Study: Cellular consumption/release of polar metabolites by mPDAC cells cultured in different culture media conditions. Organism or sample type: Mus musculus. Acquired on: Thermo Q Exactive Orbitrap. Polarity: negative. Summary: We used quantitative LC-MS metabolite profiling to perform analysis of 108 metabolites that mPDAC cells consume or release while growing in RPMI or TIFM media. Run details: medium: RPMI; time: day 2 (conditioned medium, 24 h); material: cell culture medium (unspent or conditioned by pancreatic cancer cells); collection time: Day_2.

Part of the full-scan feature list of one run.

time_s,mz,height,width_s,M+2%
215,116.935,4.8e4,6,-
215,638.055,3.1e4,5,-
215,149.029,2.8e4,6,-
216,194.057,2.2e5,10,-
216,188.037,9.1e4,8,-
216,104.004,2.0e4,11,-
217,150.067,2.6e4,10,-
217,638.081,2.1e4,6,-
217,144.047,2.0e4,10,-
219,205.834,7.0e4,12,-
219,169.851,6.0e4,19,-
219,203.836,5.7e4,13,-
219,132.869,4.1e4,18,-
219,198.867,3.9e4,11,-
219,134.866,3.4e4,14,-
219,668.073,2.2e4,10,-
219,173.047,2.2e4,14,-
219,368.023,2.1e4,8,-
220,143.917,2.4e5,19,-
220,194.870,1.6e5,12,-
220,127.898,1.1e5,17,-
220,114.937,1.1e5,17,-
220,125.901,1.0e5,16,-
220,214.834,9.9e4,10,-
220,212.836,9.1e4,11,-
220,130.932,6.2e4,18,-
220,195.062,6.1e4,10,-
220,116.935,5.4e4,7,-
220,216.832,4.3e4,12,-
220,132.930,3.4e4,19,-
220,114.903,3.4e4,14,-
220,293.109,3.2e4,14,-
220,115.004,3.2e4,51,-
220,144.917,3.0e4,19,-
220,195.915,2.4e4,16,-
220,352.044,2.3e4,12,-
220,207.109,2.1e4,16,-
220,136.864,2.0e4,21,-
221,196.868,1.5e5,11,-
221,187.907,4.6e4,17,-
221,167.853,3.8e4,20,-
222,107.935,1.4e5,19,-
222,604.996,5.2e4,16,-
222,182.962,2.7e4,10,-
223,94.984,3.3e4,23,-
223,729.094,3.1e4,11,-
223,207.832,2.7e4,12,-
223,376.037,2.4e4,16,-
225,176.022,1.3e5,13,-
225,242.015,6.6e4,13,-
225,229.041,3.7e4,13,-
225,141.925,3.1e4,18,-
226,206.050,4.6e4,11,-
226,180.070,3.5e4,11,-
226,116.026,2.7e4,40,-
226,415.027,2.5e4,13,-
227,76.971,1.1e5,17,-
227,375.034,1.0e5,13,-
227,356.051,4.3e4,15,-
227,159.523,3.0e4,16,-
228,146.029,3.0e4,11,-
228,423.993,3.0e4,8,-
228,613.734,2.3e4,16,-
228,662.392,2.2e4,23,-
229,101.025,5.1e4,12,-
229,186.115,2.1e4,10,-
229,300.955,2.0e4,7,-
229,606.993,1.9e4,7,-
231,114.020,1.6e5,11,-
231,298.959,1.2e5,11,-
231,126.988,2.4e4,11,-
233,176.040,3.3e4,15,-
233,157.052,2.6e4,7,-
233,398.876,2.4e4,148,-
233,376.937,2.0e4,10,-
234,94.978,3.9e4,27,-
234,169.001,2.5e4,7,-
235,139.077,4.2e4,12,-
235,638.066,2.8e4,17,-
235,104.004,2.3e4,11,-
237,77.015,6.0e4,47,-
237,379.146,2.9e4,13,-
237,340.987,2.2e4,7,-
237,205.093,2.1e4,16,-
238,76.971,1.2e5,14,-
238,159.068,4.3e4,27,-
238,357.034,4.2e4,12,-
238,117.057,3.4e4,27,-
239,147.031,8.0e4,14,-
239,138.020,2.2e4,47,-
239,334.993,2.1e4,8,-
242,138.068,3.7e4,11,-
242,141.925,2.9e4,7,-
243,96.978,1.3e5,106,-
243,87.046,1.0e5,14,-
243,111.021,6.2e4,33,-
243,159.519,3.2e4,47,-
244,192.090,3.5e4,14,-
244,427.998,2.1e4,16,-
245,128.998,3.8e4,25,-
245,368.031,2.9e4,12,-
245,144.068,2.6e4,16,-
245,157.993,2.3e4,12,-
246,227.069,8.4e4,12,-
246,184.063,6.7e4,17,-
246,115.004,3.8e4,12,-
246,150.057,3.7e4,14,-
246,151.008,2.2e4,8,-
246,349.024,2.2e4,10,-
249,350.020,5.6e4,16,-
249,638.056,2.7e4,13,-
250,255.090,4.6e4,17,-
250,138.057,2.6e4,16,-
250,662.405,2.0e4,18,-
251,145.052,2.6e4,13,-
251,119.977,2.2e4,13,-
252,307.959,2.7e4,10,-
254,141.925,3.8e4,16,-
254,166.052,2.4e4,10,-
255,193.102,2.3e4,28,-
256,192.035,5.1e4,13,-
256,115.005,4.7e4,31,-
256,662.393,2.1e4,17,-
257,163.091,3.0e4,13,-
257,139.005,2.4e4,24,-
257,140.979,2.0e4,84,-
258,400.871,2.9e4,13,-
258,638.077,2.4e4,12,-
258,106.004,2.3e4,66,-
260,156.068,2.1e4,148,-
261,194.047,7.8e4,12,-
262,115.034,3.2e4,11,-
262,134.974,2.5e4,59,-
263,175.026,5.3e4,36,-
263,357.104,3.5e4,16,-
263,126.954,3.2e4,12,-
263,255.994,2.5e4,12,-
266,212.004,8.2e4,10,-
266,343.066,2.0e4,52,-
269,204.068,1.9e5,16,-
269,136.992,5.3e4,12,-
270,76.971,1.3e5,25,-
270,276.934,8.3e4,225,-
270,281.110,7.5e4,15,-
270,423.998,2.6e4,5,-
272,80.012,1.0e5,271,-
272,116.073,2.1e4,18,-
273,144.050,1.9e5,15,-
273,179.036,6.1e4,19,-
273,162.024,2.7e4,11,-
273,297.920,2.3e4,58,-
274,181.102,1.4e5,15,-
274,184.969,5.0e4,143,-
274,188.067,3.7e4,17,-
274,157.052,2.1e4,25,-
275,76.971,1.4e5,6,-
275,94.985,3.0e4,17,-
277,298.916,7.4e4,172,-
277,186.042,2.5e4,11,-
277,159.573,2.0e4,15,-
278,103.041,3.3e4,18,-
278,104.004,2.2e4,10,-
279,258.923,6.3e4,106,-
279,415.981,3.7e4,13,-
279,638.040,2.4e4,18,-
281,76.971,1.2e5,18,-
281,222.079,6.6e4,15,-
281,160.951,2.2e4,33,-
281,396.045,2.2e4,12,-
284,105.003,3.1e4,65,-
286,104.004,2.2e4,7,-
286,94.990,2.1e4,21,-
287,115.005,3.6e4,36,-
290,125.901,3.5e4,11,-
290,93.010,2.5e4,16,-
290,280.117,2.2e4,22,-
291,139.065,2.2e5,15,-
291,118.034,5.8e4,13,-
291,424.005,2.8e4,10,-
291,865.186,2.0e4,10,-
292,137.942,3.2e4,33,-
293,90.019,1.6e5,16,-
293,389.094,4.5e4,21,-
293,159.513,3.5e4,8,-
293,115.922,3.1e4,58,-
293,206.952,2.7e4,45,-
293,220.104,2.1e4,11,-
293,116.073,2.1e4,25,-
295,94.985,3.3e4,17,-
295,100.023,2.5e4,12,-
295,338.898,2.0e4,21,-
296,80.001,2.5e4,16,-
297,86.025,5.0e4,18,-
297,145.985,2.6e4,10,-
298,176.896,2.7e4,25,-
300,177.042,1.4e5,14,-
300,185.014,7.2e4,15,-
300,132.013,5.3e4,15,-
300,362.921,3.3e4,10,-
300,668.119,2.2e4,10,-
302,284.943,1.2e5,13,-
302,162.961,3.4e4,137,-
302,286.940,2.1e4,13,-
303,142.052,4.5e4,17,-
303,143.977,2.9e4,16,-
303,112.972,2.3e4,13,-
303,428.841,2.3e4,11,-
304,104.004,2.3e4,21,-
304,137.968,2.0e4,30,-
306,113.037,2.8e4,25,-
307,277.020,8.8e4,22,-
307,228.934,5.9e4,150,-
307,141.925,3.6e4,70,-
307,260.131,2.0e4,24,-
308,450.986,3.0e4,14,-
308,638.063,2.7e4,37,-
308,523.383,2.0e4,52,-
309,392.072,7.8e4,16,-
309,400.058,4.2e4,18,-
309,226.132,2.2e4,19,-
310,149.048,5.6e4,17,-
310,401.102,3.0e4,19,-
310,148.045,2.2e4,13,-
312,326.127,2.2e5,20,-
312,144.031,3.3e4,13,-
312,322.080,3.1e4,19,-
312,499.153,2.8e4,23,-
313,409.088,2.0e4,19,-
314,82.955,1.6e5,5,-
314,500.093,3.4e4,16,-
314,104.004,2.0e4,16,-
315,134.037,6.1e4,16,-
315,236.095,2.9e4,14,-
316,137.988,2.3e4,22,-
319,145.025,7.0e4,22,-
319,417.049,4.0e4,19,-
319,115.004,3.7e4,10,-
320,243.083,2.0e5,18,-
320,84.952,1.6e5,11,-
320,258.918,1.4e5,12,-
320,334.899,8.6e4,12,-
320,352.860,2.2e4,14,-
321,257.921,3.2e4,13,-
322,148.063,2.0e4,20,-
324,153.088,7.4e4,14,-
325,161.047,3.9e4,44,-
325,104.004,2.0e4,10,-
327,130.052,7.3e4,19,-
327,173.103,6.1e4,14,-
327,147.046,5.8e4,14,-
327,148.009,4.6e4,14,-
327,115.004,3.7e4,6,-
327,116.026,2.9e4,10,-
327,112.986,2.0e4,19,-
328,135.069,1.3e5,14,-
328,133.062,9.6e4,17,-
328,85.005,2.3e4,36,-
328,179.086,2.3e4,22,-
328,261.031,2.2e4,12,-
328,206.227,2.0e4,12,-
330,243.064,3.7e4,17,-
330,204.066,2.2e4,16,-
330,668.053,2.2e4,12,-
331,260.061,6.4e4,19,-
331,170.033,4.7e4,14,-
331,166.019,3.2e4,12,-
333,111.021,4.6e4,26,-
333,416.018,3.1e4,20,-
334,181.052,6.4e4,18,-
334,265.077,5.9e4,17,-
334,190.020,4.3e4,18,-
334,332.862,2.2e4,65,-
336,170.998,2.1e5,151,-
336,135.946,7.4e4,50,-
337,196.912,3.5e4,35,-
337,115.004,3.3e4,8,-
337,412.095,2.6e4,30,-
337,638.074,2.6e4,22,-
337,330.864,2.5e4,31,-
337,248.082,2.4e4,32,-
337,116.960,2.1e4,114,-
338,277.966,4.8e4,135,-
338,383.083,2.5e4,13,-
338,352.861,2.3e4,29,-
338,192.034,2.3e4,17,-
339,273.885,1.3e5,149,-
339,192.913,1.1e5,149,-
339,178.019,1.1e5,16,-
339,270.891,3.8e4,28,-
339,382.030,2.7e4,12,-
339,137.988,2.4e4,22,-
339,553.773,2.1e4,7,-
340,208.063,5.8e4,19,-
340,335.001,2.1e4,6,-
342,209.117,7.1e4,16,-
343,336.901,1.1e5,143,-
343,115.922,2.6e4,25,-
343,81.046,2.0e4,71,-
344,74.024,7.4e4,11,-
344,78.919,3.1e4,34,-
344,170.084,2.3e4,18,-
344,240.145,2.1e4,82,-
344,360.891,2.0e4,34,-
345,466.109,1.5e5,25,9
345,411.093,1.0e5,72,-
345,208.936,8.4e4,32,-
345,147.069,5.5e4,18,-
345,210.933,3.6e4,32,-
345,351.986,3.1e4,14,-
345,400.017,3.1e4,12,-
345,93.048,2.5e4,11,-
345,518.043,2.1e4,20,-
346,76.971,1.6e5,42,-
346,202.110,1.1e5,29,-
346,91.041,9.0e4,17,-
346,198.025,3.3e4,18,-
346,544.086,2.2e4,14,-
346,662.396,2.2e4,20,-
346,370.872,2.0e4,34,-
346,210.902,2.0e4,17,-
346,82.030,1.9e4,18,-
348,332.014,2.3e5,18,-
348,158.047,1.3e5,18,-
348,350.863,1.2e5,85,-
348,131.038,1.2e5,16,-
348,254.884,1.1e5,40,-
348,119.051,6.9e4,14,-
348,274.882,6.7e4,36,-
348,344.079,6.2e4,29,-
348,115.004,3.8e4,14,-
348,638.062,2.9e4,10,-
348,424.017,2.9e4,6,-
348,396.117,2.2e4,23,-
348,321.036,2.0e4,12,-
349,171.034,5.4e4,20,-
349,106.051,3.8e4,17,-
349,314.125,2.5e4,20,-
349,144.031,2.4e4,19,-
349,233.976,2.4e4,40,-
349,127.949,2.1e4,26,-
350,337.031,5.2e4,17,-
350,335.905,3.1e4,25,-
350,163.064,2.7e4,14,-
350,244.061,2.1e4,12,-
351,173.959,1.2e5,80,-
351,517.041,6.1e4,20,-
351,474.095,4.6e4,20,-
351,226.085,3.5e4,18,-
351,104.004,2.3e4,30,-
352,310.904,6.2e4,37,-
352,358.883,3.9e4,16,-
352,409.992,3.4e4,16,-
352,233.926,2.2e4,25,-
352,234.923,2.1e4,31,-
354,232.927,1.6e5,49,-
354,252.886,1.1e5,134,-
354,174.956,8.6e4,62,-
354,162.031,3.4e4,12,-
354,333.014,2.8e4,19,-
354,865.174,2.3e4,8,-
355,188.094,5.1e4,20,-
355,485.137,3.4e4,110,-
355,242.105,2.5e4,34,-
355,145.993,2.3e4,13,-
356,499.153,3.2e4,31,-
356,314.016,3.1e4,13,-
356,290.896,3.0e4,34,-
356,428.841,2.4e4,31,-
356,202.024,2.2e4,10,-
356,135.032,2.1e4,12,-
357,154.949,8.5e4,74,-
357,414.879,3.6e4,25,-
357,337.901,3.1e4,32,-
358,83.612,2.1e4,5,-
358,277.933,2.1e4,55,-
360,94.978,4.6e4,29,-
362,444.944,9.6e4,13,-
362,205.073,3.5e4,12,-
362,553.771,2.9e4,8,-
363,89.016,1.8e5,6,-
363,269.981,1.0e5,11,-
363,156.965,1.0e5,13,-
363,369.977,7.7e4,11,-
363,289.988,7.3e4,14,-
363,160.063,4.4e4,12,-
363,443.948,3.2e4,8,-
363,162.962,3.1e4,12,-
364,291.998,1.6e5,13,-
364,273.988,1.3e5,12,-
364,258.923,8.4e4,22,-
364,129.057,5.1e4,73,-
364,80.966,4.6e4,24,-
364,290.985,4.3e4,11,-
364,166.995,3.5e4,8,-
364,184.969,3.2e4,7,-
364,382.032,2.8e4,10,-
365,130.083,1.2e5,6,-
365,262.991,7.1e4,8,-
365,89.042,5.5e4,7,-
365,90.031,5.0e4,6,-
